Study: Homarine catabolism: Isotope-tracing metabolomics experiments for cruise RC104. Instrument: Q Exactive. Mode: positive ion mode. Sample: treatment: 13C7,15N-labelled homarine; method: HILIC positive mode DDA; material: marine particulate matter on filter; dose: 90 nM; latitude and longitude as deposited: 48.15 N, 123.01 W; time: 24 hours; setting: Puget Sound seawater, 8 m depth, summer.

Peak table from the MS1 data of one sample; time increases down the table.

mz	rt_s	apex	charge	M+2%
156.102	397	8.5e3	-	-
127.087	398	1.1e4	-	-
165.062	398	1.0e4	-	-
132.056	398	9.9e3	-	-
236.073	398	9.6e3	-	-
197.129	398	8.5e3	-	-
128.071	398	8.5e3	-	-
63.064	398	6.7e3	-	-
493.326	398	6.7e3	-	-
384.403	399	1.7e4	-	-
373.281	399	9.4e3	-	-
138.475	399	8.3e3	-	-
173.129	399	6.6e3	-	-
91.055	401	2.4e4	-	-
149.060	401	1.6e4	-	-
156.933	401	8.0e3	-	-
122.088	402	1.8e4	-	-
104.058	402	1.4e4	-	-
276.155	402	1.1e4	-	-
295.028	402	8.9e3	-	-
99.092	402	8.3e3	-	-
396.395	402	8.0e3	-	-
188.958	402	7.7e3	-	-
192.123	402	7.5e3	-	-
169.096	403	2.0e4	-	-
170.093	403	1.6e4	-	-
401.287	403	1.1e4	-	-
229.155	403	1.0e4	-	-
170.129	403	7.7e3	-	-
167.083	405	6.6e4	-	-
107.049	405	1.8e4	-	-
192.102	405	1.1e4	-	-
181.986	405	1.0e4	-	-
352.047	405	9.5e3	-	-
241.911	405	8.7e3	-	-
173.130	405	8.7e3	-	-
213.101	405	8.0e3	-	-
196.080	405	7.8e3	-	-
215.088	405	7.8e3	-	-
188.068	405	7.7e3	-	-
116.127	405	7.5e3	-	-
211.169	405	7.2e3	-	-
121.078	406	4.2e4	-	-
210.050	406	3.8e4	-	-
131.049	406	1.5e4	-	-
93.022	406	8.1e3	-	-
140.959	408	5.9e4	-	-
225.937	408	1.7e4	-	-
169.090	408	1.4e4	-	-
123.085	408	1.4e4	-	-
164.035	408	1.3e4	-	-
195.123	408	1.2e4	-	-
89.071	408	1.2e4	-	-
258.929	408	1.1e4	-	-
249.013	408	9.9e3	-	-
140.107	408	7.3e3	-	-
174.136	409	6.6e4	1	-
144.081	409	2.7e4	-	-
103.039	409	6.8e3	-	-
128.131	411	2.9e4	-	-
330.060	411	2.8e4	-	-
151.087	411	6.8e3	-	-
113.048	412	1.5e4	-	-
302.125	412	8.5e3	-	-
131.162	412	8.0e3	-	-
180.952	414	7.6e3	-	-
167.083	415	4.3e4	-	-
162.076	415	2.4e4	-	-
227.139	415	8.3e3	-	-
158.097	415	7.3e3	-	-
155.081	416	8.1e4	-	-
160.025	416	2.5e4	-	-
119.035	416	2.0e4	-	-
210.133	416	1.9e4	-	-
165.076	416	1.5e4	-	-
250.043	416	9.4e3	-	-
176.005	416	8.3e3	-	-
184.110	418	2.3e4	-	-
136.632	418	9.5e3	-	-
137.461	418	8.7e3	-	-
225.146	418	8.6e3	-	-
222.112	418	7.8e3	-	-
112.095	418	7.3e3	-	-
157.170	418	7.0e3	-	-
181.170	418	6.8e3	-	-
240.884	418	6.6e3	-	-
140.043	419	6.8e4	-	-
295.066	419	3.0e4	1	-
142.050	419	2.0e4	-	-
175.002	420	6.9e4	-	-
183.101	420	6.4e4	-	-
110.035	420	3.3e4	-	-
185.107	420	2.6e4	-	-
181.010	420	2.2e4	-	-
154.072	420	1.9e4	-	-
195.099	420	1.2e4	-	-
213.094	420	1.2e4	-	-
178.072	420	9.2e3	-	-
141.046	422	4.8e4	-	-
198.099	422	2.8e4	-	-
94.040	422	1.7e4	-	-
230.059	422	1.7e4	-	-
146.051	422	1.6e4	-	-
142.056	422	1.6e4	-	-
143.053	422	1.3e4	-	-
186.104	422	8.0e3	-	-
137.016	422	7.3e3	-	-
141.053	423	3.9e4	-	-
240.109	423	3.1e4	-	-
200.054	423	1.9e4	-	-
162.031	423	9.9e3	-	-
185.101	423	9.3e3	-	-
227.102	423	9.1e3	-	-
170.118	423	8.6e3	-	-
156.150	423	7.2e3	-	-
137.075	423	7.0e3	-	-
364.136	425	2.1e4	-	-
139.073	425	1.7e4	-	-
132.066	425	8.2e3	-	-
99.056	426	7.1e4	-	-
205.118	426	3.0e4	-	-
132.056	426	6.9e3	-	-
124.076	426	6.9e3	-	-
347.192	427	1.2e4	-	-
204.129	427	8.9e3	-	-
172.153	427	8.2e3	-	-
306.166	427	7.4e3	-	-
194.104	427	7.4e3	-	-
113.048	429	7.5e4	-	-
205.008	429	1.6e4	-	-
229.095	429	1.4e4	-	-
172.097	429	1.2e4	-	-
157.083	429	1.2e4	-	-
143.040	429	8.5e3	-	-
455.188	430	6.6e4	1	-
250.080	430	6.0e4	1	-
195.123	430	1.1e4	-	-
266.054	430	9.9e3	-	-
166.046	430	8.4e3	-	-
147.080	430	6.8e3	-	-
115.061	431	3.5e4	-	-
178.123	431	1.5e4	-	-
129.102	431	8.1e3	-	-
226.211	431	7.8e3	-	-
109.076	433	4.9e4	-	-
208.064	433	1.6e4	-	-
112.087	433	1.4e4	-	-
184.181	433	1.2e4	-	-
111.067	433	6.6e3	-	-
196.064	434	1.8e4	-	-
278.117	434	1.4e4	-	-
180.102	434	9.2e3	-	-
361.160	434	7.0e3	-	-
136.076	434	6.9e3	-	-
253.118	435	2.5e4	-	-
225.029	435	1.1e4	-	-
324.105	435	9.4e3	-	-
215.088	435	7.8e3	-	-
233.112	437	1.7e4	-	-
216.044	437	8.1e3	-	-
125.071	438	1.2e4	-	-
219.170	438	1.0e4	-	-
96.958	438	8.1e3	-	-
93.034	438	8.0e3	-	-
227.103	440	3.1e4	-	-
98.985	440	2.7e4	-	-
133.099	440	2.2e4	-	-
311.141	440	1.3e4	-	-
131.118	440	1.2e4	-	-
75.905	440	1.1e4	-	-
212.074	440	1.1e4	-	-
186.060	440	9.4e3	-	-
135.102	440	8.8e3	-	-
120.102	440	8.4e3	-	-
134.129	440	8.2e3	-	-
283.904	440	8.0e3	-	-
213.095	440	7.6e3	-	-
207.170	440	7.6e3	-	-
286.393	440	7.6e3	-	-
283.129	441	7.5e4	1	-
287.148	441	4.5e4	1	-
251.103	441	3.2e4	-	-
208.097	441	1.5e4	-	-
140.011	441	1.3e4	-	-
128.070	441	1.2e4	-	-
160.025	441	7.4e3	-	-
130.134	441	6.9e3	-	-
203.956	442	1.2e4	-	-
206.046	442	1.1e4	-	-
143.082	442	7.5e3	-	-
198.113	442	7.3e3	-	-
65.027	442	7.2e3	-	-
329.280	444	1.6e4	-	-
269.113	444	1.4e4	-	-
114.058	444	1.3e4	-	-
160.901	444	8.4e3	-	-
194.081	444	7.8e3	-	-
198.124	444	7.7e3	-	-
156.102	444	7.3e3	-	-
201.052	445	4.0e4	-	-
